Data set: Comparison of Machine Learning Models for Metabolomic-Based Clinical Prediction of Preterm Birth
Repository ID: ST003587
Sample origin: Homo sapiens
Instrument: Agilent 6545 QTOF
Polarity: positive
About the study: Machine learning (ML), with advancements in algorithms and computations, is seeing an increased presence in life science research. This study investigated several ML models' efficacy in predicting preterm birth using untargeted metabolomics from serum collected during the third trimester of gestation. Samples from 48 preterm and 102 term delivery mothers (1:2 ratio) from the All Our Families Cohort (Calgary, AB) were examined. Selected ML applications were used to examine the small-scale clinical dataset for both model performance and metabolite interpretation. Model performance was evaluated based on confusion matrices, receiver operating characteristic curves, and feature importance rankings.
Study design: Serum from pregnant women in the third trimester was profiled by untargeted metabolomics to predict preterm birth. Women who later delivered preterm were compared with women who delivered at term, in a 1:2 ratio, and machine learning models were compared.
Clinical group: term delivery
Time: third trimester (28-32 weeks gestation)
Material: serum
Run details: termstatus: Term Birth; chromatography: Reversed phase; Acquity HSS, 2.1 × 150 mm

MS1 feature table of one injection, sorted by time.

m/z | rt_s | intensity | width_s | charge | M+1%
441.246 | 265 | 4.8e2 | 3 | - | -
528.289 | 265 | 6.2e2 | 16 | - | -
377.177 | 265 | 5.8e2 | 4 | - | -
380.253 | 265 | 8.6e2 | 3 | - | -
183.101 | 266 | 2.2e3 | 5 | - | -
231.090 | 266 | 8.2e2 | 3 | - | -
427.753 | 266 | 5.8e2 | 12 | 2 | 69
271.115 | 266 | 5.1e2 | 4 | - | -
506.779 | 266 | 5.1e2 | 14 | - | -
252.066 | 266 | 1.3e3 | 3 | - | -
230.084 | 266 | 1.2e3 | 3 | - | -
69.070 | 266 | 7.8e2 | 3 | - | -
666.381 | 266 | 6.1e2 | 20 | - | -
225.073 | 266 | 1.4e3 | 5 | - | -
663.382 | 266 | 9.4e2 | 7 | - | -
238.112 | 266 | 8.8e2 | 4 | - | -
169.120 | 266 | 8.7e2 | 3 | - | -
303.167 | 266 | 7.8e2 | 12 | - | -
289.155 | 266 | 6.2e2 | 3 | - | -
486.783 | 266 | 6.1e2 | 14 | - | -
358.220 | 266 | 5.3e2 | 3 | - | -
394.167 | 267 | 8.1e2 | 3 | 2 | 45
283.115 | 267 | 7.2e2 | 9 | - | -
263.116 | 267 | 9.2e2 | 4 | 3 | 42
685.423 | 267 | 5.1e2 | 12 | - | -
746.419 | 267 | 1.3e3 | 5 | 1 | 51
483.287 | 267 | 6.0e2 | 4 | - | -
512.287 | 267 | 5.2e2 | 16 | - | -
193.084 | 268 | 2.2e3 | 5 | - | -
475.290 | 268 | 1.3e3 | 13 | 2 | 48
258.131 | 268 | 1.3e3 | 7 | - | -
504.279 | 268 | 4.9e2 | 14 | - | -
253.154 | 268 | 8.2e2 | 3 | - | -
989.565 | 268 | 2.6e3 | 12 | 1 | 44
285.130 | 268 | 1.5e3 | 3 | - | -
486.281 | 268 | 1.1e3 | 12 | - | -
460.284 | 268 | 4.9e2 | 13 | - | -
257.099 | 269 | 1.1e3 | 6 | - | -
497.774 | 269 | 9.2e2 | 12 | - | -
459.279 | 269 | 8.5e2 | 3 | - | -
460.238 | 269 | 8.4e2 | 3 | - | -
212.118 | 269 | 8.4e2 | 4 | - | -
487.175 | 269 | 6.6e2 | 3 | - | -
204.100 | 269 | 5.1e2 | 5 | - | -
222.109 | 269 | 4.7e2 | 6 | - | -
251.088 | 269 | 6.5e2 | 16 | - | -
155.107 | 269 | 5.8e2 | 8 | - | -
249.118 | 269 | 5.5e2 | 4 | - | -
412.219 | 269 | 4.6e2 | 8 | - | -
126.091 | 269 | 1.0e3 | 3 | - | -
179.068 | 270 | 1.4e3 | 5 | - | -
255.120 | 270 | 1.2e3 | 10 | - | -
240.180 | 270 | 7.8e2 | 3 | - | -
286.200 | 270 | 5.4e2 | 3 | - | -
341.216 | 270 | 1.5e3 | 3 | - | -
407.224 | 270 | 1.3e3 | 4 | - | -
511.288 | 270 | 1.2e3 | 17 | - | -
185.128 | 270 | 9.5e2 | 3 | - | -
494.276 | 270 | 6.1e2 | 9 | 2 | 59
583.824 | 270 | 5.3e2 | 13 | - | -
875.504 | 271 | 1.7e3 | 18 | - | -
552.806 | 271 | 1.6e3 | 11 | - | -
120.081 | 271 | 1.4e3 | 4 | - | -
344.194 | 271 | 1.2e3 | 4 | - | -
531.325 | 271 | 7.5e2 | 12 | 2 | 39
328.232 | 271 | 5.5e2 | 5 | - | -
848.487 | 271 | 1.4e3 | 22 | - | -
175.074 | 271 | 1.2e3 | 3 | - | -
153.091 | 271 | 9.2e2 | 11 | - | -
254.136 | 271 | 8.9e2 | 3 | - | -
258.242 | 271 | 7.9e2 | 4 | - | -
774.449 | 271 | 6.2e2 | 15 | - | -
505.272 | 271 | 5.6e2 | 16 | 2 | 59
201.111 | 271 | 4.7e2 | 7 | - | -
156.081 | 272 | 2.8e3 | 4 | - | -
561.811 | 272 | 1.1e3 | 13 | 2 | 80
530.824 | 272 | 1.0e3 | 12 | - | -
927.528 | 272 | 5.9e2 | 16 | - | -
608.340 | 272 | 2.0e3 | 19 | - | -
553.308 | 272 | 1.2e3 | 14 | 2 | 46
101.060 | 272 | 8.5e2 | 7 | - | -
892.512 | 272 | 1.1e3 | 16 | - | -
191.029 | 272 | 6.1e2 | 3 | - | -
985.570 | 273 | 2.0e3 | 16 | 1 | 59
541.815 | 273 | 1.0e3 | 11 | 2 | 75
820.479 | 273 | 9.0e2 | 9 | 1 | 32
731.408 | 273 | 7.2e2 | 14 | - | -
849.489 | 273 | 6.5e2 | 29 | - | -
476.267 | 273 | 6.3e2 | 8 | - | -
694.380 | 273 | 5.9e2 | 9 | - | -
549.809 | 273 | 5.5e2 | 10 | 2 | 66
192.100 | 273 | 1.8e3 | 4 | - | -
517.221 | 273 | 8.8e2 | 3 | - | -
560.806 | 273 | 6.8e2 | 10 | 2 | 64
491.321 | 273 | 6.3e2 | 11 | - | -
490.285 | 273 | 1.8e3 | 3 | 1 | 29
166.086 | 273 | 1.2e3 | 4 | - | -
230.139 | 273 | 1.1e3 | 5 | - | -
170.118 | 273 | 8.6e2 | 5 | - | -
857.487 | 273 | 8.2e2 | 10 | 1 | 66
960.555 | 273 | 5.5e2 | 26 | - | -
138.091 | 273 | 4.6e2 | 3 | - | -
608.842 | 274 | 1.1e3 | 10 | 2 | 66
210.110 | 274 | 1.1e3 | 3 | - | -
538.822 | 274 | 5.8e2 | 13 | - | -
565.282 | 274 | 5.0e2 | 3 | - | -
253.141 | 274 | 1.2e3 | 5 | - | -
586.358 | 274 | 1.0e3 | 12 | - | -
226.144 | 274 | 8.3e2 | 3 | - | -
269.099 | 274 | 8.1e2 | 4 | - | -
248.126 | 275 | 3.1e3 | 3 | 1 | 14
294.691 | 275 | 1.3e3 | 4 | 2 | 38
249.110 | 275 | 6.7e2 | 4 | - | -
605.344 | 275 | 5.5e2 | 14 | - | -
386.204 | 275 | 3.0e3 | 4 | 1 | 21
224.128 | 275 | 1.1e3 | 4 | - | -
597.850 | 275 | 7.0e2 | 12 | - | -
559.814 | 275 | 5.2e2 | 21 | - | -
567.326 | 275 | 1.4e3 | 12 | - | -
313.664 | 275 | 7.9e2 | 5 | 2 | 39
364.221 | 275 | 6.6e2 | 3 | - | -
125.096 | 275 | 6.4e2 | 5 | - | -
358.209 | 276 | 1.8e3 | 4 | 1 | 18
123.081 | 276 | 1.8e3 | 6 | - | -
617.345 | 276 | 1.3e3 | 11 | 2 | 59
959.555 | 276 | 9.7e2 | 25 | - | -
586.859 | 276 | 6.7e2 | 11 | - | -
121.101 | 276 | 6.2e2 | 5 | - | -
196.095 | 276 | 1.2e3 | 3 | - | -
217.143 | 276 | 1.1e3 | 3 | - | -
212.071 | 276 | 1.1e3 | 3 | - | -
616.342 | 276 | 6.8e2 | 22 | 2 | 56
119.085 | 276 | 4.8e2 | 4 | - | -
111.080 | 276 | 1.0e3 | 6 | - | -
571.353 | 276 | 4.8e2 | 15 | - | -
503.305 | 277 | 9.7e2 | 3 | - | -
190.089 | 277 | 4.7e2 | 2 | - | -
199.132 | 277 | 1.6e3 | 4 | - | -
237.160 | 277 | 7.5e2 | 4 | - | -
539.323 | 277 | 4.8e2 | 10 | - | -
104.044 | 277 | 2.0e3 | 4 | - | -
402.235 | 277 | 1.9e3 | 4 | 1 | 21
138.063 | 277 | 1.0e3 | 4 | - | -
118.051 | 277 | 5.7e2 | 4 | - | -
271.128 | 277 | 4.6e2 | 3 | - | -
209.078 | 278 | 3.0e3 | 4 | 1 | 10
509.219 | 278 | 2.1e3 | 4 | 1 | 22
193.077 | 278 | 1.4e3 | 4 | - | -
245.087 | 278 | 7.4e2 | 5 | - | -
504.267 | 278 | 6.9e2 | 4 | - | -
968.554 | 278 | 4.9e2 | 12 | 1 | 89
150.089 | 278 | 3.2e3 | 4 | - | -
58.065 | 278 | 2.9e3 | 3 | - | -
174.092 | 278 | 1.6e3 | 3 | - | -
337.212 | 278 | 1.1e3 | 4 | - | -
481.275 | 278 | 8.6e2 | 4 | - | -
642.392 | 278 | 6.4e2 | 12 | - | -
777.448 | 278 | 5.8e2 | 25 | - | -
239.070 | 278 | 2.5e3 | 4 | 1 | 12
211.143 | 278 | 1.5e3 | 3 | - | -
347.166 | 278 | 1.1e3 | 7 | - | -
122.964 | 278 | 9.3e2 | 79 | - | -
221.078 | 278 | 5.5e2 | 7 | - | -
265.104 | 279 | 1.1e3 | 6 | - | -
123.091 | 279 | 5.3e2 | 11 | - | -
660.876 | 279 | 4.8e2 | 15 | - | -
143.060 | 279 | 4.7e2 | 3 | - | -
451.249 | 279 | 6.6e2 | 3 | - | -
114.091 | 279 | 4.6e2 | 3 | - | -
930.547 | 279 | 2.4e3 | 12 | 1 | 28
139.075 | 279 | 1.1e3 | 5 | - | -
805.449 | 279 | 4.9e2 | 15 | - | -
135.081 | 279 | 4.8e2 | 16 | - | -
663.875 | 280 | 1.3e3 | 14 | 2 | 95
97.065 | 280 | 1.0e3 | 10 | - | -
469.277 | 280 | 9.9e2 | 6 | - | -
641.892 | 280 | 8.2e2 | 10 | 1 | 43
241.141 | 280 | 4.8e2 | 5 | - | -
192.102 | 280 | 1.4e3 | 3 | - | -
129.090 | 280 | 7.0e2 | 10 | - | -
652.883 | 280 | 6.7e2 | 14 | 1 | 50
842.476 | 280 | 5.6e2 | 16 | - | -
263.125 | 280 | 4.8e2 | 3 | - | -
307.099 | 280 | 7.7e2 | 3 | - | -
234.123 | 280 | 5.4e2 | 3 | - | -
695.393 | 280 | 5.1e2 | 21 | - | -
672.879 | 281 | 1.2e3 | 14 | - | -
385.242 | 281 | 9.6e2 | 3 | - | -
664.878 | 281 | 5.4e2 | 17 | - | -
212.099 | 281 | 5.3e2 | 4 | - | -
679.389 | 281 | 5.2e2 | 13 | - | -
183.063 | 281 | 2.0e3 | 3 | - | -
205.045 | 281 | 8.1e2 | 3 | - | -
369.198 | 281 | 5.2e2 | 14 | - | -
233.114 | 281 | 1.3e3 | 3 | - | -
561.248 | 281 | 7.3e2 | 3 | - | -
623.355 | 281 | 4.8e2 | 26 | - | -
609.308 | 281 | 4.7e2 | 4 | - | -
534.311 | 282 | 1.7e3 | 3 | 1 | 27
137.096 | 282 | 7.6e2 | 11 | - | -
